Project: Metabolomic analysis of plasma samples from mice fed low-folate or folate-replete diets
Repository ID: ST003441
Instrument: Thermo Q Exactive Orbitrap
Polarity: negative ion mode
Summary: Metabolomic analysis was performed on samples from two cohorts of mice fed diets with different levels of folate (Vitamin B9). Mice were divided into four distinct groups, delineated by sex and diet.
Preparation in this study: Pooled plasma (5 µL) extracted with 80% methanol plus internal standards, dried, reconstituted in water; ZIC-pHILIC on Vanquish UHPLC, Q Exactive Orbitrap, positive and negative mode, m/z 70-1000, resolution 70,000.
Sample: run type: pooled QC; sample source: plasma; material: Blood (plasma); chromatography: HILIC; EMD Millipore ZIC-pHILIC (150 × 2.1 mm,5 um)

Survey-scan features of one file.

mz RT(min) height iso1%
94.981 0.15 3.1e6 -
94.981 0.23 3.0e6 -
94.981 0.35 3.1e6 -
172.958 0.35 5.6e5 -
172.958 0.72 5.7e5 -
94.981 0.88 3.1e6 -
172.958 0.92 6.1e5 -
94.981 1.02 3.1e6 -
94.981 1.18 3.2e6 0
172.958 1.28 6.0e5 -
172.958 1.40 6.2e5 -
94.981 1.49 3.3e6 -
296.086 1.51 1.3e6 32
297.085 1.51 1.1e6 24
465.305 1.52 1.6e6 33
885.556 1.54 7.7e6 52
883.541 1.54 8.2e5 56
654.306 1.56 1.4e6 27
557.460 1.56 1.4e6 40
278.226 1.56 1.1e6 43
945.362 1.56 1.1e6 60
484.306 1.56 9.4e5 26
555.444 1.56 7.0e5 42
627.503 1.56 6.4e5 37
866.562 1.58 3.8e6 56
857.526 1.58 1.4e6 53
892.577 1.58 5.6e5 55
312.291 1.60 8.6e5 -
559.476 1.60 8.4e5 44
895.596 1.60 5.4e5 -
842.563 1.62 5.0e6 58
819.564 1.64 4.6e6 72
94.981 1.64 3.2e6 -
844.577 1.64 2.9e6 48
311.296 1.64 7.3e5 -
355.265 1.64 6.1e5 -
816.545 1.64 5.1e5 -
309.281 1.66 3.7e6 23
307.265 1.66 2.2e6 23
331.265 1.66 1.2e6 22
339.201 1.66 6.8e5 29
90.954 1.66 4.9e5 -
846.594 1.68 4.2e6 50
872.606 1.68 8.2e5 -
840.547 1.68 5.3e5 -
283.265 1.70 3.1e7 19
327.234 1.70 2.3e7 24
303.234 1.70 1.6e7 23
818.561 1.70 9.6e6 -
298.944 1.70 4.3e6 -
265.148 1.70 2.2e6 12
311.169 1.70 2.1e6 26
297.154 1.70 9.9e5 -
869.580 1.70 6.9e5 -
445.333 1.70 5.3e5 -
279.234 1.72 1.6e8 20
281.249 1.72 1.5e8 20
277.218 1.72 2.5e7 19
374.246 1.72 1.0e7 25
305.249 1.72 4.9e6 21
301.218 1.72 3.1e6 22
329.249 1.72 3.1e6 24
870.594 1.72 2.3e6 53
325.185 1.72 2.0e6 24
267.233 1.72 1.8e6 20
894.593 1.72 1.1e6 -
447.135 1.72 5.5e5 -
255.233 1.74 1.8e8 18
253.218 1.74 7.1e7 18
94.981 1.74 3.6e6 -
241.218 1.74 2.0e6 19
269.249 1.74 1.5e6 18
251.202 1.74 1.5e6 19
249.186 1.74 6.9e5 -
295.265 1.74 5.0e5 -
344.155 1.75 3.3e6 20
295.229 1.75 1.2e6 -
275.202 1.75 6.6e5 -
577.377 1.75 6.0e5 45
282.246 1.75 5.5e5 -
227.202 1.77 2.7e7 16
225.187 1.77 5.7e6 20
280.265 1.77 2.9e6 -
223.171 1.77 2.7e6 17
297.244 1.77 2.1e6 19
237.186 1.77 1.8e6 -
291.070 1.77 1.1e6 -
299.260 1.77 9.4e5 27
481.237 1.77 9.1e5 32
248.081 1.77 7.0e5 38
277.146 1.77 5.5e5 -
339.255 1.77 5.2e5 -
237.150 1.79 5.8e6 15
271.228 1.79 1.9e6 -
291.125 1.79 1.7e6 38
235.171 1.79 7.7e5 -
221.155 1.79 7.2e5 -
607.347 1.79 7.1e5 -
213.186 1.79 5.5e5 -
199.171 1.81 4.2e6 18
